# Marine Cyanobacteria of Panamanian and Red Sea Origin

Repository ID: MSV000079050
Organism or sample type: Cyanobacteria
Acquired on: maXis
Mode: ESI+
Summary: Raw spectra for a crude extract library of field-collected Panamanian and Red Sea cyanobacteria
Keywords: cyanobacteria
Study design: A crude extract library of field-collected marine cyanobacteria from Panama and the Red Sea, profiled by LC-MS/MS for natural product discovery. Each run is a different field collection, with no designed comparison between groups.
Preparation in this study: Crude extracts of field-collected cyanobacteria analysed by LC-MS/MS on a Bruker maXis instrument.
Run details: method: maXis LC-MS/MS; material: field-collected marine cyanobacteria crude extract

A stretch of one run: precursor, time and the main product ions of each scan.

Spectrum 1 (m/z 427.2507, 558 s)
427.246=100
385.249=30
425.296=18
425.202=14
383.235=11
384.240=11
387.247=11
425.379=10
425.255=9
170.074=9

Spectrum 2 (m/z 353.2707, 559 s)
351.271=100
353.267=61
338.347=18
311.153=16
167.035=15
140.990=14
351.230=14
329.163=13
123.115=13
161.132=12

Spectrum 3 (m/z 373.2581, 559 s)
373.255=100
371.238=63
335.240=29
311.192=9
269.137=7
329.201=7
171.112=7
217.190=6
245.140=6
307.211=6

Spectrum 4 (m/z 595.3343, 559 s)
343.197=100
551.297=67
552.301=49
273.143=37
311.103=37
567.340=37
207.033=32
593.271=32
508.282=32
593.329=31

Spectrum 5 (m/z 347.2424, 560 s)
347.240=100
345.226=11
189.074=10
161.045=7
215.184=7
175.059=7
203.088=7
185.129=6
299.276=6
167.052=6

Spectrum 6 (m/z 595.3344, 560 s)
595.331=100
343.191=24
551.294=12
568.331=9
577.312=8
592.325=7
538.259=7
521.297=6
567.319=6
593.336=6

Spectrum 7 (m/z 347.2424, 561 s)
347.240=100
175.056=10
151.056=9
203.091=9
145.100=7
345.221=7
153.038=7
161.041=7
189.075=7
163.058=7

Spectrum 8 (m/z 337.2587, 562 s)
337.256=100
335.240=88
135.117=12
224.130=11
149.133=10
217.192=9
107.088=9
287.274=8
109.100=7
231.211=7

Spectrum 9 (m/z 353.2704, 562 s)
351.270=100
353.271=44
351.234=43
163.147=15
213.044=14
191.179=14
175.148=13
130.998=12
215.041=11
338.338=10

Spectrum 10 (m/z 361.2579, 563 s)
361.255=100
359.237=86
143.084=9
159.118=9
217.105=9
131.087=9
323.242=8
175.150=8
175.061=8
314.297=7

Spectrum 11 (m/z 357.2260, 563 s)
357.224=100
355.211=21
285.168=16
152.153=13
157.111=13
354.318=13
87.089=13
105.068=11
341.240=11
243.117=11

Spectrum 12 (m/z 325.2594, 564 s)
325.255=100
323.241=16
123.116=10
207.211=6
135.117=6
163.151=6
275.267=5
177.162=5
147.118=4
231.214=4

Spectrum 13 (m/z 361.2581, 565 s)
361.255=100
359.241=61
323.232=10
201.166=8
176.062=7
121.102=7
299.189=7
189.163=6
343.237=6
189.072=5

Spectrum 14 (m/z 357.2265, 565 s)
357.224=100
355.200=26
175.058=21
189.073=17
158.127=16
299.186=16
355.291=16
191.093=15
178.826=14
269.195=14

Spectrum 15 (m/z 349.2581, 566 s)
349.255=100
347.239=76
135.114=14
165.070=9
175.149=9
105.071=8
163.146=7
163.057=7
176.066=7
203.090=6

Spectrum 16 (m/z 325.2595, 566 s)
325.256=100
109.101=17
323.241=16
163.149=13
135.114=8
121.104=7
149.142=6
199.154=6
107.090=6
89.889=6

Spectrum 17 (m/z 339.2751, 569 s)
337.257=100
339.272=95
109.101=17
135.117=15
287.277=11
189.165=10
337.164=9
121.103=9
179.179=8
217.192=8

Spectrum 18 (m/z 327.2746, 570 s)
325.258=100
327.272=72
109.101=11
149.131=9
159.119=9
107.086=7
151.149=7
105.071=6
122.113=6
135.117=6

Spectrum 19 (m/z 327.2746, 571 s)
327.272=100
325.257=73
109.102=16
137.133=14
121.099=14
111.115=13
124.121=12
123.117=11
149.132=10
275.278=9

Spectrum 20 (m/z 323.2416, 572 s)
323.239=100
177.167=38
109.101=36
281.250=36
321.298=36
121.101=33
275.268=32
135.120=32
155.074=26
123.114=25

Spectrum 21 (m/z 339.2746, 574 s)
339.271=100
337.255=86
109.101=24
137.136=12
337.169=11
177.161=9
205.195=9
107.083=8
95.086=8
191.179=8

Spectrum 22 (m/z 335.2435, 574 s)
185.010=100
161.131=98
174.993=89
147.126=86
275.180=78
333.147=78
121.103=72
163.059=72
333.334=72
299.265=66

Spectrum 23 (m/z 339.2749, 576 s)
339.272=100
337.254=60
149.131=13
123.114=11
337.166=10
109.100=9
147.120=7
154.999=7
135.118=7
219.206=7

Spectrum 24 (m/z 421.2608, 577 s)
421.256=100
383.239=12
153.055=11
381.221=10
125.058=6
127.113=5
171.067=5
185.132=4
419.244=4
405.314=4

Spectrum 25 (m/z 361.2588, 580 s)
361.255=100
359.238=22
203.177=10
205.195=8
163.058=7
135.121=7
177.075=7
159.119=7
175.060=6
175.145=6

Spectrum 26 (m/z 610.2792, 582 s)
610.270=100
531.241=74
591.261=56
607.260=45
608.264=38
499.219=37
550.254=37
503.236=35
485.224=34
535.281=32

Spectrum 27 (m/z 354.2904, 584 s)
352.277=100
354.286=54
149.131=30
313.296=25
107.084=24
197.133=20
163.149=19
164.156=19
331.304=16
302.293=16

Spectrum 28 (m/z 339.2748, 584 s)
339.271=100
337.255=39
109.101=22
107.084=13
95.087=8
121.101=7
123.118=7
179.181=7
205.192=7
163.148=7

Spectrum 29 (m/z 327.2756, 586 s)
327.272=100
325.254=40
307.193=11
279.231=10
109.108=7
123.118=6
107.084=6
325.216=5
175.112=5
275.267=5

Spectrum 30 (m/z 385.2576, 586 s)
385.253=100
383.236=34
383.281=13
191.084=13
371.249=12
369.217=11
289.284=11
307.196=8
279.217=8
321.254=8

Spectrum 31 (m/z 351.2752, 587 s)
351.273=100
349.256=74
107.085=13
121.100=11
149.039=11
163.148=10
149.136=9
119.085=9
123.116=8
159.120=8

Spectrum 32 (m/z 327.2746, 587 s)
327.273=100
325.255=28
95.085=11
121.103=8
123.115=7
215.103=6
317.166=6
151.141=6
147.120=5
275.271=5

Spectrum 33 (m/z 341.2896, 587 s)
339.272=100
341.287=35
109.104=12
135.117=12
137.135=9
123.117=7
175.117=6
233.233=6
149.127=6
161.137=6

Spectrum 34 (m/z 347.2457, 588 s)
177.165=100
345.301=86
163.058=84
327.301=67
149.042=64
275.186=60
299.286=59
105.072=58
147.114=58
223.119=53

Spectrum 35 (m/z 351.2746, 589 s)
351.273=100
349.258=79
163.058=9
149.133=8
301.293=6
175.148=6
335.301=6
107.085=6
161.135=6
133.097=6

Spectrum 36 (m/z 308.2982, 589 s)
251.238=100
212.202=80
233.227=73
170.153=66
240.236=52
135.095=49
151.117=48
213.188=46
304.304=46
135.120=45

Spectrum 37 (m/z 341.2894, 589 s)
339.273=100
341.287=28
149.132=9
109.101=7
233.230=5
135.115=5
121.101=5
219.212=5
163.146=5
215.150=4

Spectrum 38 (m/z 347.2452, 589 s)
347.243=100
163.059=48
345.300=44
203.089=41
175.058=36
344.294=31
149.149=27
149.041=26
173.130=25
319.654=25

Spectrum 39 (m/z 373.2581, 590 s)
373.256=100
371.236=52
135.116=16
151.060=13
325.275=11
145.101=11
189.071=10
335.222=9
177.081=8
284.159=7

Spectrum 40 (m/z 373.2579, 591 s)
373.255=100
371.239=82
133.102=20
249.131=13
107.085=12
243.121=12
105.069=11
147.117=11
195.078=10
149.130=10

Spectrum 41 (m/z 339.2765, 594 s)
339.272=100
337.255=22
109.102=14
149.130=11
107.086=8
163.145=8
135.117=7
121.100=7
137.132=7
205.194=6

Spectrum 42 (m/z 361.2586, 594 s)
361.254=100
359.241=13
345.302=7
189.073=7
172.119=7
217.102=7
229.196=6
149.041=6
359.313=6
337.212=6

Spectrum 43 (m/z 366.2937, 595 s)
364.275=100
363.269=36
107.088=18
121.101=18
147.116=17
315.314=15
189.165=13
239.187=11
93.085=11
160.119=10

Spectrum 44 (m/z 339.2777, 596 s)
337.254=100
95.085=60
123.118=52
107.083=46
177.163=39
191.183=34
149.130=31
109.103=30
289.286=28
121.102=28

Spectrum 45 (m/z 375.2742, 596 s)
375.271=100
373.253=68
337.251=16
189.164=12
231.121=8
191.090=8
203.084=8
243.208=8
161.135=8
373.369=8

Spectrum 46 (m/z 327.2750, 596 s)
327.272=100
325.256=29
110.105=9
177.173=8
201.163=8
325.164=7
109.099=7
184.121=7
179.175=6

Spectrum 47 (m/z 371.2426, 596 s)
371.238=100
369.318=21
187.054=17
217.107=15
368.295=15
161.041=14
355.067=14
201.078=13
299.256=13
243.126=12

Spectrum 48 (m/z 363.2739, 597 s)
363.271=100
361.255=49
147.117=13
161.040=12
175.059=8
161.134=7
149.131=7
163.150=7
313.295=7
137.133=6

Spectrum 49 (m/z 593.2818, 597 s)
593.277=100
533.249=33
590.362=29
534.257=24
591.374=19
591.273=17
487.243=16
216.139=12
280.157=12
461.232=11

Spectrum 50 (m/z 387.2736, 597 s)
387.269=100
385.255=57
349.259=14
350.251=14
367.277=11
217.103=11
255.208=10
369.274=10
215.186=9
175.157=8

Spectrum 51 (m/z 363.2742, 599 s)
363.271=100
361.255=93
163.056=9
205.198=8
157.103=8
189.073=8
123.118=8
188.156=7
109.102=7
165.162=7

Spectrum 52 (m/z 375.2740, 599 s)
375.271=100
373.255=33
163.058=8
217.106=8
109.101=8
123.112=8
189.071=7
122.103=7
163.146=6
173.135=6

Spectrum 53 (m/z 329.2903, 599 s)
327.271=100
329.286=90
91.055=11
175.122=10
313.285=9
95.083=8
110.109=7
214.092=7
310.244=7
97.105=7

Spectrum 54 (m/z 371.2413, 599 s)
371.238=100
109.101=24
369.224=24
369.322=15
285.013=15
338.283=14
286.003=13
243.118=13
355.071=13
229.098=12

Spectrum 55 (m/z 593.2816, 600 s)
593.276=100
533.254=55
534.261=19
460.219=11
505.220=9
564.233=9
535.270=8
591.366=8
461.232=7
590.358=6

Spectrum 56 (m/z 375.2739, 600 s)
375.271=100
373.254=46
163.059=10
149.134=10
257.228=9
135.117=9
163.150=8
177.073=8
121.103=8
203.089=7

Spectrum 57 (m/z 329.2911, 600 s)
329.286=100
327.273=67
165.092=8
135.053=7
206.110=7
164.118=7
298.202=7
235.987=7
327.180=6
145.100=6

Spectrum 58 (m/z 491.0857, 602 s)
149.025=100
489.082=63
150.029=26
417.026=19
266.141=13
489.305=12
419.021=12
488.397=11
475.368=10
489.419=10

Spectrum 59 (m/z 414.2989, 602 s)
373.253=100
375.270=82
414.297=33
371.236=32
374.258=19
412.268=19
411.278=18
270.250=15
376.270=14
372.243=13

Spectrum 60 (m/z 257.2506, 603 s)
257.248=100
103.075=14
167.143=11
159.142=6
145.122=6
201.181=6
187.171=5
101.059=5
131.107=4
146.098=4

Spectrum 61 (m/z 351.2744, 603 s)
351.271=100
349.255=46
149.131=10
163.147=6
163.057=5
107.085=5
109.102=4
331.239=4
205.191=4
203.181=4

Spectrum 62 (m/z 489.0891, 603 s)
149.023=100
489.087=49
150.026=15
205.085=14
487.379=14
419.032=11
387.265=11
174.957=10
468.328=10
299.124=9

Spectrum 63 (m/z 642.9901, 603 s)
609.009=100
641.341=99
428.021=83
143.083=71
123.112=70
641.404=69
268.080=67
402.055=64
640.454=62
265.055=54

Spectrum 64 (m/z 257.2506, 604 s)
257.248=100
201.186=11
139.111=9
103.077=8
153.126=7
173.154=7
165.164=6
149.128=5
187.170=5
219.213=5

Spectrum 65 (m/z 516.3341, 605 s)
516.331=100
239.237=28
301.217=26
257.245=25
240.240=16
248.132=13
202.123=11
115.021=10
345.189=10
313.201=9

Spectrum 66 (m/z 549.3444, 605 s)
549.336=100
547.372=20
547.341=10
546.368=10
437.213=9
313.200=8
161.063=7
257.256=7
404.844=7
179.071=6

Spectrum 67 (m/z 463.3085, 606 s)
463.303=100
363.268=34
421.264=26
365.288=25
461.318=25
109.099=16
422.259=13
173.131=13
364.274=13
191.183=13

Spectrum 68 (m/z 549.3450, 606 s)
549.342=100
313.206=17
371.103=16
547.314=16
437.215=14
546.381=14
377.194=13
309.188=10
331.212=9
239.144=9

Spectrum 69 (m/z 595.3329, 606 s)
595.325=100
187.105=16
593.280=14
592.366=13
567.292=13
593.351=12
552.421=12
593.404=11
331.217=11
593.312=11

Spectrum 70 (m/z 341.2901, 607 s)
339.272=100
341.286=95
149.133=8
107.085=8
121.102=7
109.101=7
151.146=6
135.115=5
289.285=5
137.134=5

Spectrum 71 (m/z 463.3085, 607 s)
463.302=100
421.252=20
363.273=18
445.359=13
422.258=11
461.301=10
422.314=9
461.370=8
119.083=8
367.299=8

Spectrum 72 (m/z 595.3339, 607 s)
595.328=100
551.296=21
552.310=8
567.318=8
331.215=8
593.408=7
551.430=7
593.274=7
191.104=7
593.346=6

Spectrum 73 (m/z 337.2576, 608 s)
123.116=100
313.201=91
207.122=67
294.228=66
121.096=64
335.220=61
331.215=59
335.311=55
196.004=51
335.250=51

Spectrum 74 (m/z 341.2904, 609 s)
339.272=100
341.287=95
177.163=7
109.098=6
289.292=5
111.117=4
121.099=4
161.130=4
95.090=4
97.103=4

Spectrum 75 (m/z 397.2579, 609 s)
397.254=100
395.239=34
331.179=31
367.199=21
395.291=20
313.165=19
379.297=16
369.194=15
349.185=15
199.001=15

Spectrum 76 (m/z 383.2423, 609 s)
383.237=100
381.295=22
380.293=20
95.086=16
364.307=16
313.213=15
213.071=14
97.102=14
331.220=13
147.114=13

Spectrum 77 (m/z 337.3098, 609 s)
337.307=100
335.303=25
335.243=20
135.117=16
257.249=13
303.234=12
313.204=12
331.218=11
288.274=10
125.833=9

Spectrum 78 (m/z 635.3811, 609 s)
635.373=100
632.419=25
313.202=20
575.353=16
551.433=13
633.310=12
295.194=12
595.393=11
633.415=10
464.242=10

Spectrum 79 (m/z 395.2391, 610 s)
331.177=100
395.237=96
313.166=76
351.262=62
393.211=44
349.187=41
174.987=38
116.968=34
367.196=34
207.125=33

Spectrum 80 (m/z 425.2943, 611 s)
385.252=100
387.266=82
383.239=37
423.277=34
425.293=31
386.259=25
331.210=22
388.275=18
222.113=18
423.330=17

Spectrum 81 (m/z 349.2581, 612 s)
349.254=100
301.288=17
123.116=16
131.080=16
347.238=16
177.166=16
135.115=15
149.044=14
117.016=14
147.113=14

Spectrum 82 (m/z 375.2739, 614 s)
375.271=100
373.256=23
163.059=12
187.146=7
97.101=7
259.153=7
201.164=7
325.287=7
123.115=6
133.102=6

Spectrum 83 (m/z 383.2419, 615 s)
383.241=100
381.314=88
159.118=52
245.132=48
380.307=48
123.117=44
173.095=42
151.056=40
341.182=37
271.143=35

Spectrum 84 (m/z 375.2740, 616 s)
375.270=100
373.254=31
201.166=8
175.057=7
121.098=6
147.118=5
171.117=5
189.074=5
231.119=5
146.106=5

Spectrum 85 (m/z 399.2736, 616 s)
399.269=100
397.255=57
361.255=24
177.128=12
95.085=12
351.299=10
175.151=10
123.115=10
171.077=10
362.255=9

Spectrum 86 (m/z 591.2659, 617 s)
591.260=100
531.238=9
532.238=8
589.446=8
589.403=6
563.229=6
485.257=6
564.268=5
491.397=5
453.731=5

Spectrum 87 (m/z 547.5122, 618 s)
503.245=100
477.262=74
505.260=63
504.244=38
478.269=36
531.240=32
448.233=29
225.077=27
545.260=25
276.163=24

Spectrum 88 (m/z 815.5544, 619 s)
815.545=100
797.538=12
771.522=8
772.520=5
455.347=5
798.542=5
184.078=5
451.327=4
453.320=4
460.340=4

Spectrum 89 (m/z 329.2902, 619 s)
329.288=100
327.272=25
265.246=9
147.083=6
111.122=5
97.098=5
327.208=4
313.280=3

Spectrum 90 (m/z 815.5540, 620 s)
815.545=100
771.517=10
455.349=9
798.534=7
797.536=6
439.316=5
365.290=5
456.361=4
449.299=4
772.525=4

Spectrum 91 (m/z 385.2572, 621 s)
385.254=100
383.235=18
229.104=9
103.053=9
163.152=9
171.115=9
215.091=9
189.067=8
156.094=8
123.039=8

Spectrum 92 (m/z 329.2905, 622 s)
329.287=100
327.272=11
101.042=7
174.165=7
168.893=6
123.115=6
327.227=6
98.111=6
286.299=6
291.881=6

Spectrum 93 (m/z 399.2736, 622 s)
399.270=100
397.255=67
361.263=29
383.327=26
356.293=19
147.081=13
397.304=12
107.083=10
273.167=10
384.337=9

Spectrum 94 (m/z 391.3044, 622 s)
389.286=100
391.300=51
376.266=14
351.265=10
149.024=10
119.085=10
339.301=9
133.102=9
173.137=8
187.150=8

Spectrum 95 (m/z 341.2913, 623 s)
341.287=100
339.272=29
109.100=8
135.118=8
137.132=6
151.152=6
165.167=6
97.098=5
339.224=5
149.132=4

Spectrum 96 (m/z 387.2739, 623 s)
387.270=100
385.254=55
385.330=15
149.043=11
173.134=11
175.148=9
175.060=8
105.077=8
143.090=7
123.946=7

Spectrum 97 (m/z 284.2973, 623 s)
284.295=100
265.253=13
247.244=10
149.134=8
181.152=5
191.177=5
177.165=5
139.114=4
245.811=4
209.189=4

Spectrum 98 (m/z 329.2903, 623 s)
329.288=100
327.273=27
294.173=8
303.053=8
197.228=7
299.251=7
327.230=5

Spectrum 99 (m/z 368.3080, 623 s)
366.289=100
368.306=60
365.281=25
123.116=24
95.083=19
133.098=16
346.278=16
163.147=15
107.086=15
162.139=13

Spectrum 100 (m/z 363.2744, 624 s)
363.271=100
361.254=21
163.059=14
177.075=10
135.117=8
175.062=7
151.150=7
147.117=7
95.085=7
148.033=6
